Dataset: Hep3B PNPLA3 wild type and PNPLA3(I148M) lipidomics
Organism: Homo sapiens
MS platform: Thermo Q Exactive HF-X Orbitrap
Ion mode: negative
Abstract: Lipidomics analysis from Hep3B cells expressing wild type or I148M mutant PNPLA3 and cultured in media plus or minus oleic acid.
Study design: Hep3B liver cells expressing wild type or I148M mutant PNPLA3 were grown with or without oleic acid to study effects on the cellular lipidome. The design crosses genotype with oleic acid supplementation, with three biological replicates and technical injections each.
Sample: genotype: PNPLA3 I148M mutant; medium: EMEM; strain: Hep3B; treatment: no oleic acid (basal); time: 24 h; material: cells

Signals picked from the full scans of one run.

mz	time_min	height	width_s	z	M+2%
329.233	15.13	4.9e4	17	-	-
440.889	15.13	4.7e4	8	2	-
285.207	15.13	4.7e4	10	-	-
311.223	15.13	4.7e4	13	-	-
1236.721	15.13	4.1e4	6	-	-
624.869	15.13	4.0e4	14	-	-
295.228	15.13	4.0e4	14	-	-
468.897	15.13	3.5e4	10	-	-
665.537	15.14	2.9e5	6	1	13
520.910	15.14	1.5e5	13	-	-
446.906	15.14	1.3e5	10	-	-
395.389	15.14	1.2e5	6	1	-
304.914	15.14	1.2e5	142	-	-
368.961	15.14	1.0e5	15	-	-
236.105	15.14	1.0e5	13	-	-
249.035	15.14	6.8e4	7	-	-
702.587	15.14	6.6e4	11	-	-
583.530	15.14	6.3e4	10	1	-
248.891	15.14	6.0e4	10	-	-
299.259	15.14	5.7e4	9	-	-
524.513	15.14	5.0e4	12	-	-
300.975	15.14	4.6e4	24	-	-
315.254	15.14	4.4e4	12	-	-
332.922	15.14	4.4e4	12	-	-
655.508	15.14	4.3e4	5	-	-
326.188	15.14	4.0e4	89	-	-
250.109	15.14	3.8e4	14	-	-
618.852	15.14	3.7e4	10	-	-
229.906	15.14	3.7e4	35	-	-
243.160	15.14	3.6e4	16	-	-
682.530	15.16	5.8e4	7	-	-
248.948	15.16	5.7e4	11	-	-
485.420	15.16	4.8e4	13	-	-
228.905	15.17	2.5e5	42	-	-
751.516	15.17	5.3e4	5	-	-
556.501	15.17	5.1e4	14	-	-
906.635	15.19	1.6e5	6	1	-
846.669	15.19	1.3e5	8	1	-
689.536	15.19	8.6e4	6	1	-
709.544	15.19	6.9e4	6	1	-
814.643	15.21	2.4e5	8	1	16
702.545	15.21	6.2e4	8	1	-
754.576	15.21	5.3e4	10	1	-
864.575	15.22	4.6e4	8	1	-
970.722	15.22	3.6e4	6	1	-
1016.726	15.24	2.6e5	7	1	21
733.545	15.24	4.8e4	5	-	-
758.571	15.25	3.0e5	16	1	14
801.532	15.25	4.4e4	5	-	-
1208.789	15.25	3.8e4	7	1	-
1068.688	15.27	1.9e5	6	1	30
835.607	15.27	1.0e5	7	1	-
596.562	15.27	1.0e5	6	1	-
890.589	15.27	4.7e4	8	1	-
728.561	15.28	3.7e5	9	1	-
768.597	15.28	7.8e4	7	1	-
664.550	15.28	7.5e4	5	-	-
700.610	15.28	4.9e4	8	1	-
887.657	15.28	3.9e4	6	-	-
824.663	15.30	2.3e5	7	1	14
938.656	15.30	2.1e5	7	1	19
1187.750	15.30	7.0e4	11	1	32
212.964	15.30	4.1e4	37	-	-
862.640	15.30	3.6e4	7	-	-
1032.721	15.31	2.7e5	7	1	17
249.035	15.31	3.5e4	22	-	-
820.583	15.33	2.6e5	7	1	-
869.678	15.33	1.3e5	19	-	-
934.656	15.33	3.8e4	24	1	-
1466.910	15.35	3.4e5	6	1	38
875.686	15.35	4.4e4	17	1	-
227.981	15.35	3.9e4	23	-	-
844.597	15.36	5.9e4	21	1	-
348.954	15.38	4.7e4	39	-	-
847.626	15.41	1.7e5	27	-	-
872.637	15.41	9.6e4	22	1	-
1255.770	15.41	4.5e4	8	1	-
1095.853	15.42	1.9e5	72	-	-
914.550	15.42	5.0e4	6	1	-
1246.765	15.44	1.4e5	7	1	39
846.563	15.44	1.2e5	7	1	-
885.636	15.44	1.1e5	29	1	16
1058.697	15.44	6.9e4	6	-	-
944.703	15.44	6.5e4	6	1	-
854.672	15.44	4.8e4	6	-	-
1132.774	15.44	4.6e4	6	-	-
203.941	15.44	3.5e4	21	-	-
808.587	15.46	3.1e5	7	1	19
846.624	15.46	3.0e5	27	-	-
840.658	15.46	2.9e5	6	1	16
859.587	15.46	1.2e5	29	1	-
1331.818	15.46	1.0e5	7	1	38
618.583	15.46	9.7e4	7	1	-
908.643	15.46	9.6e4	7	1	-
910.654	15.46	8.3e4	21	-	-
1044.857	15.46	4.8e4	27	-	-
1369.857	15.47	2.9e5	8	1	34
654.560	15.47	1.9e5	8	-	-
868.605	15.47	1.2e5	10	1	-
820.607	15.47	9.3e4	13	1	-
798.647	15.47	5.4e4	7	1	-
1437.844	15.47	5.3e4	8	1	-
757.623	15.47	4.1e4	18	1	-
248.885	15.47	3.5e4	5	-	-
681.579	15.48	1.8e5	8	-	-
678.604	15.48	1.4e5	6	1	15
848.627	15.48	5.4e4	30	1	-
1463.334	15.48	3.8e4	5	1	105
690.566	15.50	2.2e5	6	1	-
300.096	15.50	1.6e5	36	-	-
1182.773	15.50	1.1e5	7	1	25
958.627	15.50	5.7e4	7	1	-
919.628	15.50	3.9e4	6	-	-
622.578	15.52	2.1e5	6	1	-
1401.883	15.52	4.9e4	6	1	-
655.563	15.53	2.8e5	7	1	-
628.544	15.53	2.7e5	6	1	33
816.612	15.53	9.5e4	26	-	-
730.576	15.53	7.9e4	9	1	-
212.910	15.55	1.5e5	51	-	-
592.567	15.55	1.3e5	6	1	-
752.551	15.55	7.4e4	6	1	-
846.670	15.56	5.9e4	10	-	-
783.643	15.56	5.0e4	9	-	-
297.059	15.56	3.6e4	37	-	-
242.994	15.58	4.7e4	32	-	-
275.076	15.58	4.5e4	76	-	-
1192.793	15.61	9.2e4	7	1	-
1163.750	15.61	3.9e4	12	-	-
872.617	15.63	2.1e5	7	1	23
715.625	15.63	1.2e5	10	-	-
1154.777	15.63	1.2e5	6	1	-
827.598	15.63	6.9e4	6	-	-
790.598	15.63	6.3e4	21	-	-
1084.712	15.63	5.5e4	7	1	-
769.623	15.64	1.7e5	6	1	-
810.603	15.64	9.8e4	6	-	-
703.590	15.64	6.3e4	14	-	-
776.641	15.64	5.6e4	6	-	-
690.950	15.64	4.3e4	4	-	-
206.942	15.64	4.2e4	29	-	-
979.635	15.64	4.2e4	15	-	-
717.610	15.64	3.6e4	14	-	-
244.985	15.65	1.5e5	344	-	-
890.694	15.65	9.1e4	5	1	-
314.112	15.65	5.8e4	9	-	-
828.657	15.65	4.4e4	6	-	-
387.103	15.65	3.7e4	74	-	-
244.900	15.65	3.6e4	42	-	-
808.666	15.67	2.8e5	6	1	19
764.603	15.67	1.9e5	10	1	-
720.576	15.67	1.8e5	5	1	24
871.663	15.67	1.7e5	6	1	-
652.589	15.67	1.6e5	5	1	-
990.647	15.67	1.1e5	6	1	-
214.463	15.67	1.0e5	22	-	-
696.615	15.67	9.8e4	9	1	-
678.549	15.67	9.6e4	61	-	-
866.629	15.67	8.8e4	14	1	-
224.880	15.67	7.3e4	30	-	-
880.606	15.67	4.1e4	6	-	-
1058.633	15.67	3.7e4	5	-	-
693.652	15.68	1.8e5	11	1	-
628.544	15.68	1.7e5	5	-	-
592.567	15.68	1.3e5	7	1	-
656.567	15.68	8.7e4	4	-	-
1075.885	15.68	6.2e4	35	-	-
1097.859	15.68	6.0e4	49	-	-
367.906	15.68	4.8e4	19	-	-
401.083	15.68	3.8e4	39	-	-
752.548	15.68	3.7e4	4	-	-
796.587	15.70	1.4e5	8	-	-
731.621	15.70	1.3e5	59	-	-
754.577	15.70	6.5e4	13	-	-
1007.897	15.70	6.3e4	24	-	-
372.901	15.70	4.7e4	28	-	-
462.322	15.70	4.3e4	18	-	-
839.619	15.70	4.0e4	32	-	-
761.639	15.71	1.5e5	11	1	-
780.592	15.71	6.5e4	7	-	-
842.631	15.71	5.0e4	38	-	-
987.633	15.73	2.0e5	15	1	-
236.105	15.73	6.2e4	36	-	-
1039.643	15.73	4.6e4	12	-	-
1125.614	15.73	3.5e4	5	-	-
1061.638	15.74	2.3e5	14	1	21
677.545	15.74	1.9e5	75	-	-
847.648	15.74	1.3e5	16	-	-
1055.619	15.74	1.2e5	12	-	-
778.637	15.74	1.1e5	24	1	-
874.667	15.74	1.0e5	16	1	-
909.689	15.74	7.4e4	15	-	-
1197.612	15.74	6.3e4	16	1	-
849.647	15.74	6.0e4	7	-	-
829.591	15.74	5.5e4	8	-	-
865.043	15.74	5.3e4	12	-	-
658.478	15.74	4.4e4	61	-	-
1129.624	15.76	1.2e5	16	-	-
1123.607	15.76	8.3e4	16	-	-
1191.594	15.76	6.5e4	17	-	-
